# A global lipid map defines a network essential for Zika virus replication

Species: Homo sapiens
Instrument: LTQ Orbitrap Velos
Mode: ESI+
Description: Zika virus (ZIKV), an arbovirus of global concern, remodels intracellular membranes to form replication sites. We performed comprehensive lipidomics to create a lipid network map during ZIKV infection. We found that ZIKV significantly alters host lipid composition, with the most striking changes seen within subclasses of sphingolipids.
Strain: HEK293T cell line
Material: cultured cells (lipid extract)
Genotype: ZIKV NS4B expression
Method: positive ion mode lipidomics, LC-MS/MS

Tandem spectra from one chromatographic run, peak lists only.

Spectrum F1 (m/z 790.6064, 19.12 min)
|| mz || Relative intensity ||
|| 184.044 || 9 ||
|| 591.621 || 7 ||
|| 603.682 || 3 ||
|| 604.667 || 3 ||
|| 605.623 || 37 ||
|| 638.108 || 1 ||
|| 649.587 || 33 ||
|| 650.433 || 1 ||
|| 730.775 || 2 ||
|| 732.575 || 100 ||
|| 733.387 || 4 ||

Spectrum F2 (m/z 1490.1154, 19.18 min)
|| mz || Relative intensity ||
|| 732.622 || 98 ||
|| 733.742 || 2 ||
|| 746.637 || 16 ||
|| 757.762 || 3 ||
|| 758.656 || 100 ||
|| 759.551 || 5 ||
|| 760.353 || 1 ||
|| 772.659 || 17 ||
|| 817.815 || 1 ||
|| 915.667 || 5 ||
|| 941.722 || 6 ||
|| 1431.254 || 6 ||

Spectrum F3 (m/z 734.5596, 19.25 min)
|| mz || Relative intensity ||
|| 184.045 || 100 ||
|| 185.044 || 31 ||
|| 186.079 || 10 ||
|| 350.393 || 1 ||
|| 482.426 || 1 ||

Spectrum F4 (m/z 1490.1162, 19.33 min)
|| mz || Relative intensity ||
|| 732.057 || 6 ||
|| 732.672 || 82 ||
|| 733.558 || 3 ||
|| 746.734 || 14 ||
|| 758.611 || 100 ||
|| 759.462 || 3 ||
|| 772.655 || 17 ||
|| 817.923 || 1 ||
|| 843.767 || 1 ||
|| 915.631 || 6 ||
|| 941.665 || 7 ||
|| 1431.088 || 6 ||

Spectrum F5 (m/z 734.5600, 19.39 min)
|| mz || Relative intensity ||
|| 184.045 || 100 ||
|| 185.020 || 29 ||
|| 186.015 || 12 ||

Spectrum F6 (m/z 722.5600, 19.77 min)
|| mz || Relative intensity ||
|| 125.000 || 2 ||
|| 184.074 || 100 ||
|| 185.077 || 26 ||
|| 186.078 || 11 ||
|| 722.556 || 8 ||

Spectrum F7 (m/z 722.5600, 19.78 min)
|| mz || Relative intensity ||
|| 184.025 || 100 ||
|| 185.018 || 29 ||
|| 186.015 || 12 ||
|| 359.283 || 1 ||
|| 364.273 || 3 ||
|| 598.617 || 3 ||
|| 705.549 || 7 ||

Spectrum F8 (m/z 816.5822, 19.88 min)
|| mz || Relative intensity ||
|| 184.004 || 25 ||
|| 506.443 || 1 ||
|| 550.408 || 3 ||
|| 631.610 || 100 ||
|| 632.540 || 3 ||
|| 674.513 || 2 ||
|| 675.597 || 8 ||
|| 755.566 || 1 ||
|| 756.558 || 15 ||
|| 757.567 || 7 ||
|| 758.609 || 5 ||
|| 772.443 || 2 ||
|| 773.608 || 1 ||

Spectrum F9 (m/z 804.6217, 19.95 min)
|| mz || Relative intensity ||
|| 605.590 || 100 ||
|| 606.322 || 3 ||
|| 619.618 || 18 ||
|| 663.627 || 2 ||
|| 746.610 || 66 ||
|| 747.357 || 2 ||
|| 761.567 || 3 ||

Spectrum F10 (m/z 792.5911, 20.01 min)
|| mz || Relative intensity ||
|| 184.079 || 100 ||
|| 482.440 || 1 ||
|| 605.728 || 2 ||
|| 606.758 || 3 ||
|| 607.676 || 12 ||
|| 651.623 || 52 ||
|| 652.505 || 1 ||

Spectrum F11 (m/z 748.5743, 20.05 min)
|| mz || Relative intensity ||
|| 184.038 || 100 ||
|| 185.026 || 24 ||
|| 185.982 || 10 ||
|| 364.275 || 75 ||
|| 364.876 || 3 ||
|| 385.291 || 27 ||
|| 730.592 || 14 ||

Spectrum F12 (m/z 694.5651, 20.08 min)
|| mz || Relative intensity ||
|| 125.000 || 3 ||
|| 184.074 || 100 ||
|| 185.077 || 27 ||
|| 186.078 || 12 ||

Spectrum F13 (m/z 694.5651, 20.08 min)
|| mz || Relative intensity ||
|| 184.043 || 100 ||
|| 185.023 || 31 ||
|| 186.025 || 15 ||

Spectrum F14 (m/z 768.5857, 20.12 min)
|| mz || Relative intensity ||
|| 184.073 || 100 ||
|| 185.074 || 20 ||
|| 186.079 || 4 ||
|| 481.413 || 2 ||
|| 526.411 || 3 ||
|| 527.415 || 6 ||
|| 528.386 || 3 ||
|| 585.546 || 8 ||
|| 627.656 || 2 ||
|| 709.546 || 41 ||
|| 710.528 || 1 ||

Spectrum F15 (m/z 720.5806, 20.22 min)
|| mz || Relative intensity ||
|| 125.000 || 3 ||
|| 184.074 || 100 ||
|| 185.077 || 27 ||
|| 186.078 || 11 ||

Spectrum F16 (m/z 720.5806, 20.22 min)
|| mz || Relative intensity ||
|| 184.052 || 100 ||
|| 185.009 || 33 ||
|| 186.064 || 11 ||

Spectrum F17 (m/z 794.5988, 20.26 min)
|| mz || Relative intensity ||
|| 184.013 || 100 ||
|| 185.022 || 20 ||
|| 186.026 || 4 ||
|| 264.270 || 2 ||
|| 527.411 || 4 ||
|| 552.572 || 2 ||
|| 553.490 || 5 ||
|| 554.447 || 3 ||
|| 611.541 || 10 ||
|| 612.560 || 2 ||
|| 613.676 || 3 ||
|| 614.790 || 2 ||
|| 735.547 || 47 ||
|| 794.595 || 1 ||

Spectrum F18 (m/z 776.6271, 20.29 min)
|| mz || Relative intensity ||
|| 184.100 || 1 ||
|| 385.278 || 19 ||
|| 386.300 || 35 ||
|| 387.303 || 24 ||
|| 390.301 || 72 ||
|| 391.320 || 100 ||
|| 392.306 || 53 ||
|| 464.478 || 1 ||
|| 577.710 || 4 ||
|| 591.651 || 17 ||
|| 635.631 || 11 ||
|| 718.602 || 9 ||
|| 733.703 || 1 ||
|| 758.636 || 30 ||

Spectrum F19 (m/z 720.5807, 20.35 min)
|| mz || Relative intensity ||
|| 125.000 || 3 ||
|| 184.074 || 100 ||
|| 185.077 || 27 ||
|| 186.078 || 11 ||

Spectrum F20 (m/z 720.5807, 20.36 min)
|| mz || Relative intensity ||
|| 184.042 || 100 ||
|| 185.045 || 29 ||
|| 186.024 || 11 ||
|| 483.511 || 1 ||

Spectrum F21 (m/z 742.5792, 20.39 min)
|| mz || Relative intensity ||
|| 184.046 || 55 ||
|| 480.515 || 1 ||
|| 502.424 || 4 ||
|| 601.569 || 100 ||
|| 602.291 || 4 ||
|| 681.553 || 2 ||
|| 682.568 || 19 ||
|| 683.544 || 10 ||

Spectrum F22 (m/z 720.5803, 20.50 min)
|| mz || Relative intensity ||
|| 125.000 || 3 ||
|| 184.074 || 100 ||
|| 185.077 || 26 ||
|| 186.078 || 11 ||

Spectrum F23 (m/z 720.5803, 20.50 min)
|| mz || Relative intensity ||
|| 184.082 || 100 ||
|| 185.063 || 31 ||
|| 186.066 || 12 ||
|| 484.537 || 1 ||

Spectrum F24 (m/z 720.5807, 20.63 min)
|| mz || Relative intensity ||
|| 125.000 || 3 ||
|| 184.074 || 100 ||
|| 185.077 || 27 ||
|| 186.078 || 11 ||

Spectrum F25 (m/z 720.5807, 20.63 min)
|| mz || Relative intensity ||
|| 184.091 || 100 ||
|| 185.100 || 31 ||
|| 186.075 || 12 ||

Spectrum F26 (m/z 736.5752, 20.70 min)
|| mz || Relative intensity ||
|| 125.000 || 3 ||
|| 184.074 || 100 ||
|| 185.077 || 25 ||
|| 186.078 || 10 ||

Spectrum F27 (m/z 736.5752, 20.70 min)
|| mz || Relative intensity ||
|| 184.055 || 100 ||
|| 185.037 || 28 ||
|| 186.077 || 11 ||
|| 479.421 || 1 ||
|| 497.444 || 1 ||

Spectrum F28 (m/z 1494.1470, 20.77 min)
|| mz || Relative intensity ||
|| 734.592 || 89 ||
|| 735.226 || 2 ||
|| 748.639 || 15 ||
|| 760.613 || 100 ||
|| 761.339 || 3 ||
|| 774.658 || 14 ||
|| 845.684 || 1 ||
|| 917.788 || 5 ||
|| 943.686 || 6 ||
|| 1435.231 || 5 ||

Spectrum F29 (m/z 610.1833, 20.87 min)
|| mz || Relative intensity ||
|| 149.045 || 15 ||
|| 167.056 || 2 ||
|| 221.085 || 30 ||
|| 225.043 || 3 ||
|| 239.096 || 10 ||
|| 267.000 || 8 ||
|| 281.052 || 19 ||
|| 285.010 || 27 ||
|| 299.062 || 15 ||
|| 344.977 || 4 ||
|| 355.071 || 100 ||
|| 400.985 || 15 ||
|| 415.038 || 10 ||
|| 418.996 || 5 ||

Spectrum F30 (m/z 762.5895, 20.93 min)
|| mz || Relative intensity ||
|| 184.031 || 100 ||
|| 184.993 || 29 ||
|| 186.010 || 10 ||
|| 497.427 || 1 ||

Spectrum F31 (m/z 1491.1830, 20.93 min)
|| mz || Relative intensity ||
|| 730.664 || 28 ||
|| 731.660 || 67 ||
|| 744.729 || 4 ||
|| 745.686 || 6 ||
|| 759.992 || 5 ||
|| 760.662 || 100 ||
|| 761.691 || 28 ||
|| 774.677 || 12 ||
|| 775.718 || 5 ||
|| 845.851 || 2 ||
|| 914.705 || 3 ||
|| 943.690 || 96 ||
|| 944.653 || 4 ||
|| 1432.258 || 3 ||

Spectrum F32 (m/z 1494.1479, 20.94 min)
|| mz || Relative intensity ||
|| 732.707 || 10 ||
|| 733.725 || 15 ||
|| 734.693 || 91 ||
|| 748.745 || 13 ||
|| 760.687 || 100 ||
|| 761.664 || 14 ||
|| 762.734 || 14 ||
|| 774.695 || 13 ||
|| 917.905 || 6 ||
|| 943.727 || 11 ||
|| 944.870 || 7 ||
|| 945.785 || 8 ||
|| 946.809 || 7 ||
|| 1435.330 || 9 ||

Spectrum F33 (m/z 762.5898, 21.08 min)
|| mz || Relative intensity ||
|| 125.000 || 3 ||
|| 184.074 || 100 ||
|| 185.077 || 25 ||
|| 186.078 || 10 ||

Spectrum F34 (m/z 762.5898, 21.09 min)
|| mz || Relative intensity ||
|| 184.045 || 100 ||
|| 185.021 || 29 ||
|| 186.065 || 10 ||
|| 378.333 || 15 ||
|| 385.363 || 6 ||
|| 744.586 || 2 ||

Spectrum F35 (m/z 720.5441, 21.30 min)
|| mz || Relative intensity ||
|| 184.057 || 2 ||
|| 577.662 || 10 ||
|| 578.729 || 17 ||
|| 579.605 || 100 ||
|| 580.246 || 6 ||

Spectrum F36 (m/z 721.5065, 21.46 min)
|| mz || Relative intensity ||
|| 184.021 || 100 ||
|| 184.963 || 14 ||
|| 577.655 || 2 ||
|| 578.621 || 20 ||
|| 579.590 || 15 ||
|| 580.631 || 70 ||
|| 597.891 || 1 ||

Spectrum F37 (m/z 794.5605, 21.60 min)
|| mz || Relative intensity ||
|| 91.054 || 2 ||
|| 93.070 || 2 ||
|| 95.085 || 4 ||
|| 109.101 || 2 ||
|| 119.086 || 2 ||
|| 125.000 || 3 ||
|| 131.086 || 3 ||
|| 133.102 || 2 ||
|| 184.074 || 100 ||
|| 252.269 || 2 ||
|| 264.269 || 17 ||
|| 341.306 || 2 ||
|| 367.321 || 4 ||
|| 653.552 || 30 ||

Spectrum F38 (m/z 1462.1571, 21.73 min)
|| mz || Relative intensity ||
|| 718.634 || 97 ||
|| 719.635 || 84 ||
|| 732.791 || 16 ||
|| 733.698 || 11 ||
|| 744.073 || 5 ||
|| 744.699 || 98 ||
|| 745.653 || 100 ||
|| 758.648 || 13 ||
|| 759.656 || 13 ||
|| 901.715 || 6 ||
|| 902.768 || 7 ||
|| 927.676 || 7 ||
|| 928.824 || 8 ||
|| 1404.345 || 10 ||

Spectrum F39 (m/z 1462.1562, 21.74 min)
|| mz || Relative intensity ||
|| 504.472 || 1 ||
|| 718.644 || 91 ||
|| 719.455 || 2 ||
|| 732.765 || 12 ||
|| 744.651 || 100 ||
|| 745.528 || 2 ||
|| 758.705 || 14 ||
|| 803.779 || 1 ||
|| 829.795 || 1 ||
|| 901.676 || 7 ||
|| 927.657 || 8 ||
|| 1403.253 || 5 ||

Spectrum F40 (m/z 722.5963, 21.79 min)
|| mz || Relative intensity ||
|| 125.000 || 3 ||
|| 184.074 || 100 ||
|| 185.077 || 27 ||
|| 186.078 || 11 ||

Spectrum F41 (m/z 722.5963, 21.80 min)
|| mz || Relative intensity ||
|| 184.042 || 100 ||
|| 185.040 || 28 ||
|| 186.040 || 12 ||

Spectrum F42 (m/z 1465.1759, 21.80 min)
|| mz || Relative intensity ||
|| 719.974 || 8 ||
|| 720.696 || 100 ||
|| 721.667 || 90 ||
|| 734.716 || 12 ||
|| 735.707 || 9 ||
|| 744.722 || 73 ||
|| 745.690 || 61 ||
|| 746.645 || 6 ||
|| 758.696 || 14 ||
|| 759.692 || 13 ||
|| 904.855 || 5 ||
|| 927.706 || 8 ||
|| 928.761 || 10 ||
|| 1406.260 || 8 ||

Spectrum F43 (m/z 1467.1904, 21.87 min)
|| mz || Relative intensity ||
|| 720.660 || 97 ||
|| 721.653 || 92 ||
|| 722.766 || 8 ||
|| 734.672 || 15 ||
|| 735.773 || 14 ||
|| 746.712 || 100 ||
|| 747.676 || 93 ||
|| 760.682 || 17 ||
|| 761.793 || 15 ||
|| 903.729 || 8 ||
|| 904.788 || 9 ||
|| 929.723 || 7 ||
|| 930.778 || 8 ||
|| 1408.301 || 10 ||

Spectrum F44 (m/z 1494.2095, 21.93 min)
|| mz || Relative intensity ||
|| 720.774 || 3 ||
|| 746.059 || 4 ||
|| 746.715 || 61 ||
|| 747.690 || 100 ||
|| 748.672 || 54 ||
|| 749.664 || 2 ||
|| 760.609 || 9 ||
|| 761.710 || 15 ||
|| 762.694 || 9 ||
|| 929.772 || 4 ||
|| 930.830 || 9 ||
|| 931.825 || 5 ||
|| 1434.263 || 2 ||
|| 1435.354 || 5 ||

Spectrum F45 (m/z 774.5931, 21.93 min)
|| mz || Relative intensity ||
|| 184.089 || 100 ||
|| 185.072 || 15 ||
|| 186.117 || 3 ||
|| 509.383 || 1 ||
|| 633.630 || 1 ||
|| 731.588 || 15 ||

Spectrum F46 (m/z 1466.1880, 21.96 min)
|| mz || Relative intensity ||
|| 719.686 || 2 ||
|| 720.654 || 95 ||
|| 721.402 || 5 ||
|| 734.614 || 15 ||
|| 746.651 || 100 ||
|| 747.411 || 5 ||
|| 760.195 || 2 ||
|| 760.802 || 16 ||
|| 805.796 || 1 ||
|| 844.580 || 1 ||
|| 870.658 || 1 ||
|| 903.751 || 8 ||
|| 929.764 || 8 ||
|| 1407.151 || 6 ||

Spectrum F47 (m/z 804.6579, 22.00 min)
|| mz || Relative intensity ||
|| 390.363 || 100 ||
|| 391.161 || 4 ||
|| 415.410 || 46 ||
|| 416.389 || 2 ||
|| 418.447 || 2 ||
|| 419.479 || 2 ||
|| 420.490 || 2 ||
|| 605.733 || 33 ||
|| 619.692 || 22 ||
|| 663.724 || 15 ||
|| 745.699 || 6 ||
|| 746.723 || 68 ||
|| 761.601 || 2 ||
|| 786.729 || 14 ||

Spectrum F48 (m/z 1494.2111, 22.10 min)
|| mz || Relative intensity ||
|| 720.756 || 2 ||
|| 746.690 || 64 ||
|| 747.686 || 100 ||
|| 748.667 || 52 ||
|| 749.574 || 1 ||
|| 760.705 || 10 ||
|| 761.767 || 17 ||
|| 762.662 || 12 ||
|| 773.829 || 2 ||
|| 871.786 || 1 ||
|| 929.758 || 4 ||
|| 930.824 || 7 ||
|| 931.792 || 6 ||
|| 1435.021 || 8 ||

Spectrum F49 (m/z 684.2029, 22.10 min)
|| mz || Relative intensity ||
|| 149.045 || 26 ||
|| 221.085 || 31 ||
|| 225.044 || 24 ||
|| 239.096 || 12 ||
|| 266.285 || 100 ||
|| 281.052 || 13 ||
|| 285.011 || 19 ||
|| 292.300 || 8 ||
|| 299.062 || 11 ||
|| 341.019 || 67 ||
|| 355.071 || 36 ||
|| 359.030 || 64 ||
|| 400.985 || 13 ||
|| 429.090 || 13 ||

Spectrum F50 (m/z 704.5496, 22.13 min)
|| mz || Relative intensity ||
|| 339.322 || 17 ||
|| 340.305 || 28 ||
|| 341.306 || 18 ||
|| 364.290 || 68 ||
|| 365.273 || 100 ||
|| 366.238 || 59 ||
|| 366.884 || 4 ||
|| 390.274 || 4 ||
|| 391.296 || 7 ||
|| 392.312 || 6 ||
|| 393.276 || 4 ||
|| 394.344 || 2 ||
|| 563.576 || 14 ||
|| 686.581 || 33 ||

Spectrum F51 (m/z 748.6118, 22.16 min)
|| mz || Relative intensity ||
|| 184.061 || 100 ||
|| 185.021 || 26 ||
|| 186.023 || 10 ||

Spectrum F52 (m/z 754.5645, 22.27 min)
|| mz || Relative intensity ||
|| 270.304 || 1 ||
|| 294.345 || 1 ||
|| 361.294 || 16 ||
|| 362.293 || 27 ||
|| 363.295 || 17 ||
|| 392.331 || 67 ||
|| 393.329 || 100 ||
|| 394.312 || 57 ||
|| 394.996 || 3 ||
|| 613.641 || 25 ||
|| 695.693 || 1 ||
|| 711.562 || 2 ||
|| 735.717 || 2 ||
|| 736.621 || 29 ||

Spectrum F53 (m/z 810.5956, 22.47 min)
|| mz || Relative intensity ||
|| 95.085 || 2 ||
|| 97.101 || 1 ||
|| 109.101 || 1 ||
|| 146.982 || 100 ||
|| 184.074 || 30 ||
|| 265.253 || 3 ||
|| 267.270 || 1 ||
|| 467.255 || 6 ||
|| 469.270 || 2 ||
|| 504.346 || 1 ||
|| 605.551 || 50 ||
|| 627.534 || 73 ||
|| 751.527 || 17 ||
|| 810.600 || 5 ||

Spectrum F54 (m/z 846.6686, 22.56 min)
|| mz || Relative intensity ||
|| 661.064 || 3 ||
|| 661.701 || 94 ||
|| 662.559 || 3 ||
|| 705.640 || 40 ||
|| 786.646 || 7 ||
|| 787.686 || 8 ||
|| 788.685 || 100 ||
|| 802.795 || 1 ||

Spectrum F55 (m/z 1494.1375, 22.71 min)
|| mz || Relative intensity ||
|| 484.404 || 2 ||
|| 605.766 || 71 ||
|| 606.657 || 100 ||
|| 607.754 || 72 ||
|| 734.850 || 5 ||
|| 746.686 || 60 ||
|| 747.688 || 56 ||
|| 748.646 || 18 ||
|| 749.281 || 5 ||
|| 758.526 || 5 ||
|| 760.473 || 16 ||
|| 871.826 || 4 ||
|| 1434.821 || 7 ||

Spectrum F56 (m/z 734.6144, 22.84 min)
|| mz || Relative intensity ||
|| 183.993 || 7 ||
|| 313.384 || 4 ||
|| 537.609 || 13 ||
|| 554.897 || 6 ||
|| 555.603 || 37 ||
|| 593.620 || 100 ||
|| 636.581 || 5 ||

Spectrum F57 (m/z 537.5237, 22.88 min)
|| mz || Relative intensity ||
|| 99.122 || 10 ||
|| 113.131 || 8 ||
|| 123.067 || 7 ||
|| 127.079 || 15 ||
|| 141.081 || 27 ||
|| 155.173 || 30 ||
|| 169.192 || 16 ||
|| 183.140 || 8 ||
|| 225.234 || 54 ||
|| 239.163 || 21 ||
|| 263.260 || 36 ||
|| 281.215 || 100 ||
|| 281.911 || 7 ||
|| 297.278 || 34 ||

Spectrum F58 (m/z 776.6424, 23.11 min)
|| mz || Relative intensity ||
|| 184.018 || 100 ||
|| 185.008 || 21 ||
|| 185.980 || 5 ||
|| 483.460 || 1 ||
|| 635.580 || 2 ||
|| 733.582 || 11 ||

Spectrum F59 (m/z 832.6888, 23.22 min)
|| mz || Relative intensity ||
|| 415.360 || 6 ||
|| 418.267 || 15 ||
|| 492.499 || 4 ||
|| 493.461 || 3 ||
|| 589.776 || 2 ||
|| 633.670 || 9 ||
|| 647.655 || 45 ||
|| 691.648 || 28 ||
|| 731.710 || 7 ||
|| 773.735 || 12 ||
|| 774.741 || 100 ||
|| 775.662 || 3 ||
|| 814.808 || 4 ||
|| 815.711 || 2 ||

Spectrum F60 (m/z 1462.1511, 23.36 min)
|| mz || Relative intensity ||
|| 393.265 || 33 ||
|| 731.675 || 100 ||
|| 758.858 || 29 ||
|| 1179.308 || 30 ||
|| 1319.747 || 61 ||

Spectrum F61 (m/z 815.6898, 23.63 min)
|| mz || Relative intensity ||
|| 184.062 || 100 ||
|| 185.045 || 22 ||
|| 186.086 || 6 ||
|| 757.855 || 3 ||
|| 796.778 || 5 ||
|| 797.843 || 15 ||
|| 798.708 || 1 ||

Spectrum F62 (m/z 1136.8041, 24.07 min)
|| mz || Relative intensity ||
|| 394.384 || 16 ||
|| 520.418 || 23 ||
|| 750.254 || 14 ||
|| 788.888 || 19 ||
|| 825.953 || 14 ||
|| 836.909 || 16 ||
|| 1078.979 || 14 ||
|| 1088.508 || 20 ||
|| 1093.039 || 16 ||
|| 1101.099 || 13 ||
|| 1117.961 || 16 ||
|| 1118.982 || 100 ||
|| 1119.945 || 13 ||
|| 1128.435 || 13 ||

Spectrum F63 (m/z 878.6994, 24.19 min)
|| mz || Relative intensity ||
|| 183.970 || 100 ||
|| 184.921 || 2 ||
|| 464.363 || 3 ||
|| 492.474 || 3 ||
|| 520.415 || 4 ||
|| 592.631 || 4 ||
|| 657.704 || 8 ||
|| 695.616 || 3 ||
|| 737.800 || 7 ||
|| 818.714 || 8 ||
|| 819.702 || 13 ||
|| 820.649 || 1 ||
|| 860.893 || 2 ||
|| 861.755 || 1 ||

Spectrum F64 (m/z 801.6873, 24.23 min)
|| mz || Relative intensity ||
|| 184.034 || 100 ||
|| 505.491 || 1 ||
|| 533.847 || 1 ||
|| 660.821 || 6 ||
|| 742.652 || 4 ||
|| 759.750 || 2 ||
|| 783.834 || 13 ||

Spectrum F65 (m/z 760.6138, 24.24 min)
|| mz || Relative intensity ||
|| 364.321 || 24 ||
|| 365.309 || 28 ||
|| 366.281 || 14 ||
|| 367.347 || 14 ||
|| 368.371 || 23 ||
|| 369.357 || 15 ||
|| 392.341 || 56 ||
|| 393.315 || 84 ||
|| 394.296 || 42 ||
|| 396.382 || 11 ||
|| 397.375 || 7 ||
|| 421.363 || 6 ||
|| 619.641 || 100 ||
|| 742.687 || 31 ||

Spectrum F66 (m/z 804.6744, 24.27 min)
|| mz || Relative intensity ||
|| 184.023 || 100 ||
|| 185.009 || 21 ||
|| 185.990 || 5 ||
|| 663.699 || 5 ||
|| 761.661 || 1 ||
|| 804.679 || 26 ||

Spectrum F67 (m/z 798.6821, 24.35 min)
|| mz || Relative intensity ||
|| 146.982 || 22 ||
|| 161.963 || 8 ||
|| 184.074 || 100 ||
|| 207.998 || 6 ||
|| 264.269 || 28 ||
|| 349.241 || 9 ||
|| 445.238 || 7 ||
|| 460.246 || 4 ||
|| 488.281 || 7 ||
|| 506.290 || 6 ||
|| 593.589 || 22 ||
|| 739.559 || 31 ||
|| 747.509 || 11 ||
|| 779.574 || 4 ||

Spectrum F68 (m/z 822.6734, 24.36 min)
|| mz || Relative intensity ||
|| 125.000 || 3 ||
|| 184.074 || 100 ||
|| 822.671 || 13 ||

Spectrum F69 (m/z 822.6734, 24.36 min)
|| mz || Relative intensity ||
|| 184.023 || 100 ||
|| 184.778 || 4 ||
|| 536.476 || 2 ||
|| 681.656 || 3 ||
|| 699.655 || 3 ||
|| 763.673 || 5 ||
|| 779.639 || 5 ||

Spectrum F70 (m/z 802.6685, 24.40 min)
|| mz || Relative intensity ||
|| 184.009 || 100 ||
|| 617.609 || 3 ||
|| 661.678 || 3 ||
|| 759.747 || 2 ||

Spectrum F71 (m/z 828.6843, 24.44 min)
|| mz || Relative intensity ||
|| 183.984 || 100 ||
|| 575.532 || 4 ||
|| 576.478 || 3 ||
|| 591.462 || 2 ||
|| 629.640 || 2 ||
|| 643.631 || 2 ||
|| 648.657 || 3 ||
|| 686.874 || 4 ||
|| 687.712 || 46 ||
|| 744.711 || 4 ||
|| 768.704 || 3 ||
|| 809.928 || 2 ||
|| 810.850 || 10 ||
|| 828.682 || 48 ||

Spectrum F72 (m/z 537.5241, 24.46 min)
|| mz || Relative intensity ||
|| 99.063 || 15 ||
|| 113.077 || 15 ||
|| 127.085 || 15 ||
|| 141.086 || 24 ||
|| 151.165 || 6 ||
|| 155.083 || 25 ||
|| 169.169 || 16 ||
|| 183.209 || 8 ||
|| 225.223 || 53 ||
|| 239.261 || 19 ||
|| 263.308 || 48 ||
|| 281.218 || 100 ||
|| 297.313 || 38 ||
|| 309.378 || 8 ||

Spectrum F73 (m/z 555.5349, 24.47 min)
|| mz || Relative intensity ||
|| 161.169 || 2 ||
|| 268.275 || 7 ||
|| 269.334 || 4 ||
|| 313.327 || 13 ||
|| 341.401 || 2 ||
|| 471.489 || 1 ||
|| 473.016 || 2 ||
|| 496.239 || 5 ||
|| 497.451 || 3 ||
|| 523.464 || 1 ||
|| 530.105 || 3 ||
|| 537.627 || 100 ||
|| 538.511 || 10 ||
|| 546.947 || 4 ||

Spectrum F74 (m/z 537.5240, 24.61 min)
|| mz || Relative intensity ||
|| 99.058 || 11 ||
|| 113.058 || 13 ||
|| 123.102 || 6 ||
|| 127.166 || 15 ||
|| 141.056 || 23 ||
|| 151.197 || 5 ||
|| 155.097 || 26 ||
|| 169.119 || 17 ||
|| 183.103 || 10 ||
|| 225.193 || 47 ||
|| 239.290 || 21 ||
|| 263.287 || 42 ||
|| 281.257 || 100 ||
|| 297.306 || 40 ||

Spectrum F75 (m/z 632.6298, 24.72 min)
|| mz || Relative intensity ||
|| 135.117 || 1 ||
|| 252.269 || 13 ||
|| 253.272 || 6 ||
|| 254.276 || 1 ||
|| 264.269 || 100 ||
|| 265.272 || 49 ||
|| 266.275 || 11 ||
|| 282.280 || 21 ||
|| 283.283 || 10 ||
|| 284.286 || 2 ||
|| 368.389 || 2 ||
|| 613.611 || 2 ||
|| 614.622 || 4 ||
|| 632.633 || 2 ||

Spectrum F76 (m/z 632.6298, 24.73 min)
|| mz || Relative intensity ||
|| 252.275 || 2 ||
|| 264.257 || 73 ||
|| 265.246 || 41 ||
|| 266.254 || 10 ||
|| 282.271 || 7 ||
|| 283.336 || 4 ||
|| 367.413 || 2 ||
|| 368.406 || 3 ||
|| 409.444 || 2 ||
|| 601.720 || 10 ||
|| 602.722 || 15 ||
|| 613.679 || 76 ||
|| 614.653 || 100 ||
|| 615.641 || 2 ||

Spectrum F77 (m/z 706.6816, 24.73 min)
|| mz || Relative intensity ||
|| 339.404 || 3 ||
|| 453.530 || 12 ||
|| 454.416 || 9 ||
|| 464.525 || 4 ||
|| 565.761 || 8 ||
|| 566.683 || 4 ||
|| 579.479 || 37 ||
|| 580.419 || 100 ||
|| 581.418 || 12 ||
|| 630.744 || 31 ||
|| 646.808 || 7 ||
|| 648.663 || 71 ||
|| 688.849 || 18 ||
|| 689.704 || 5 ||

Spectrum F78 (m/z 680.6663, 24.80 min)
|| mz || Relative intensity ||
|| 294.178 || 6 ||
|| 357.686 || 3 ||
|| 381.359 || 5 ||
|| 429.355 || 3 ||
|| 548.536 || 3 ||
|| 589.915 || 3 ||
|| 604.666 || 44 ||
|| 622.576 || 100 ||
|| 623.543 || 12 ||
|| 624.489 || 7 ||
|| 644.482 || 3 ||
|| 662.702 || 47 ||
|| 663.624 || 34 ||
|| 680.672 || 54 ||

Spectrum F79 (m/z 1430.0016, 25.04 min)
|| mz || Relative intensity ||
|| 575.764 || 18 ||
|| 610.673 || 21 ||
|| 833.478 || 51 ||
|| 837.591 || 27 ||
|| 852.648 || 19 ||
|| 853.588 || 44 ||
|| 855.694 || 100 ||
|| 865.153 || 24 ||
|| 868.842 || 28 ||
|| 1176.028 || 23 ||
|| 1298.110 || 20 ||
|| 1389.023 || 31 ||
|| 1412.442 || 77 ||
|| 1413.852 || 37 ||

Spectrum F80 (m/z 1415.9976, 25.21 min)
|| mz || Relative intensity ||
|| 798.628 || 32 ||
|| 821.390 || 60 ||
|| 822.547 || 66 ||
|| 827.503 || 63 ||
|| 837.729 || 32 ||
|| 849.348 || 100 ||
|| 865.507 || 97 ||
|| 911.786 || 41 ||
|| 1182.803 || 45 ||
|| 1326.142 || 73 ||
|| 1341.058 || 44 ||
|| 1369.459 || 50 ||
|| 1385.055 || 31 ||
|| 1391.017 || 63 ||

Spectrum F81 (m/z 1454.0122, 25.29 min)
|| mz || Relative intensity ||
|| 575.650 || 24 ||
|| 576.665 || 20 ||
|| 577.583 || 18 ||
|| 604.707 || 41 ||
|| 605.564 || 19 ||
|| 849.580 || 55 ||
|| 850.476 || 87 ||
|| 851.588 || 68 ||
|| 852.630 || 18 ||
|| 865.658 || 19 ||
|| 877.644 || 80 ||
|| 878.622 || 95 ||
|| 879.562 || 100 ||
|| 1436.152 || 34 ||

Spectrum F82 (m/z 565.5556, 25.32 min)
|| mz || Relative intensity ||
|| 113.073 || 14 ||
|| 127.172 || 23 ||
|| 141.110 || 21 ||
|| 155.135 || 23 ||
|| 169.192 || 33 ||
|| 183.171 || 28 ||
|| 197.212 || 28 ||
|| 211.184 || 12 ||
|| 239.244 || 20 ||
|| 253.235 || 55 ||
|| 257.228 || 15 ||
|| 291.343 || 48 ||
|| 297.286 || 56 ||
|| 309.340 || 100 ||

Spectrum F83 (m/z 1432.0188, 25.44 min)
|| mz || Relative intensity ||
|| 576.693 || 39 ||
|| 578.586 || 20 ||
|| 589.714 || 23 ||
|| 609.689 || 100 ||
|| 610.753 || 26 ||
|| 654.441 || 20 ||
|| 754.655 || 19 ||
|| 839.802 || 18 ||
|| 879.466 || 19 ||
|| 897.386 || 28 ||
|| 1180.058 || 32 ||
|| 1193.966 || 24 ||
|| 1332.816 || 33 ||
|| 1413.818 || 20 ||

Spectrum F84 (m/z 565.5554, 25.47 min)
|| mz || Relative intensity ||
|| 113.134 || 13 ||
|| 123.135 || 5 ||
|| 137.146 || 4 ||
|| 141.119 || 22 ||
|| 169.135 || 27 ||
|| 183.187 || 21 ||
|| 211.201 || 8 ||
|| 239.190 || 19 ||
|| 253.213 || 46 ||
|| 281.289 || 12 ||
|| 291.300 || 56 ||
|| 297.334 || 39 ||
|| 309.273 || 100 ||
|| 313.226 || 4 ||

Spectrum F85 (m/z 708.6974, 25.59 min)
|| mz || Relative intensity ||
|| 350.654 || 9 ||
|| 420.867 || 6 ||
|| 504.434 || 7 ||
|| 565.705 || 4 ||
|| 612.999 || 4 ||
|| 632.820 || 53 ||
|| 648.628 || 8 ||
|| 650.645 || 100 ||
|| 663.677 || 38 ||
|| 673.679 || 13 ||
|| 690.681 || 26 ||
|| 692.003 || 9 ||
|| 700.189 || 4 ||
|| 708.691 || 34 ||

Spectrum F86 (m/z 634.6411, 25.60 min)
|| mz || Relative intensity ||
|| 253.311 || 2 ||
|| 264.310 || 57 ||
|| 265.303 || 56 ||
|| 266.290 || 13 ||
|| 282.301 || 6 ||
|| 283.307 || 6 ||
|| 284.296 || 2 ||
|| 602.959 || 1 ||
|| 603.761 || 13 ||
|| 604.730 || 9 ||
|| 615.737 || 100 ||
|| 616.712 || 67 ||
|| 617.577 || 2 ||

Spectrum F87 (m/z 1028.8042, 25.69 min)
|| mz || Relative intensity ||
|| 504.477 || 51 ||
|| 522.365 || 18 ||
|| 607.763 || 10 ||
|| 664.534 || 13 ||
|| 746.613 || 26 ||
|| 761.741 || 13 ||
|| 764.704 || 100 ||
|| 817.606 || 11 ||
|| 969.244 || 12 ||
|| 969.859 || 18 ||
|| 982.879 || 40 ||
|| 998.865 || 54 ||
|| 1010.910 || 73 ||
|| 1011.818 || 14 ||

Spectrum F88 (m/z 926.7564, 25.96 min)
|| mz || Relative intensity ||
|| 504.379 || 4 ||
|| 644.584 || 6 ||
|| 662.563 || 9 ||
|| 672.370 || 2 ||
|| 673.514 || 4 ||
|| 674.609 || 4 ||
|| 690.742 || 4 ||
|| 692.619 || 7 ||
|| 743.778 || 2 ||
|| 772.782 || 2 ||
|| 867.897 || 5 ||
|| 868.844 || 4 ||
|| 908.907 || 14 ||
|| 926.756 || 100 ||

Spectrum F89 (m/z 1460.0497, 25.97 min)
|| mz || Relative intensity ||
|| 561.631 || 27 ||
|| 637.673 || 28 ||
|| 841.661 || 23 ||
|| 853.613 || 100 ||
|| 857.603 || 22 ||
|| 867.634 || 52 ||
|| 871.498 || 99 ||
|| 877.435 || 35 ||
|| 880.046 || 33 ||
|| 881.716 || 33 ||
|| 885.612 || 81 ||
|| 899.611 || 31 ||
|| 1431.124 || 21 ||
|| 1442.313 || 65 ||

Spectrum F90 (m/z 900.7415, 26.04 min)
|| mz || Relative intensity ||
|| 184.041 || 100 ||
|| 504.358 || 3 ||
|| 604.663 || 2 ||
|| 617.510 || 1 ||
|| 618.596 || 2 ||
|| 636.576 || 5 ||
|| 715.814 || 4 ||
|| 828.744 || 4 ||
|| 840.798 || 2 ||
|| 842.802 || 2 ||
|| 853.689 || 2 ||
|| 858.634 || 2 ||
|| 882.866 || 3 ||
|| 883.750 || 3 ||

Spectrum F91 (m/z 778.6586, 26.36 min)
|| mz || Relative intensity ||
|| 171.120 || 18 ||
|| 184.073 || 14 ||
|| 209.013 || 25 ||
|| 221.048 || 44 ||
|| 225.007 || 24 ||
|| 227.022 || 11 ||
|| 237.043 || 100 ||
|| 239.059 || 65 ||
|| 243.018 || 19 ||
|| 253.039 || 56 ||
|| 255.054 || 17 ||
|| 271.049 || 49 ||
|| 507.441 || 12 ||
|| 749.107 || 9 ||
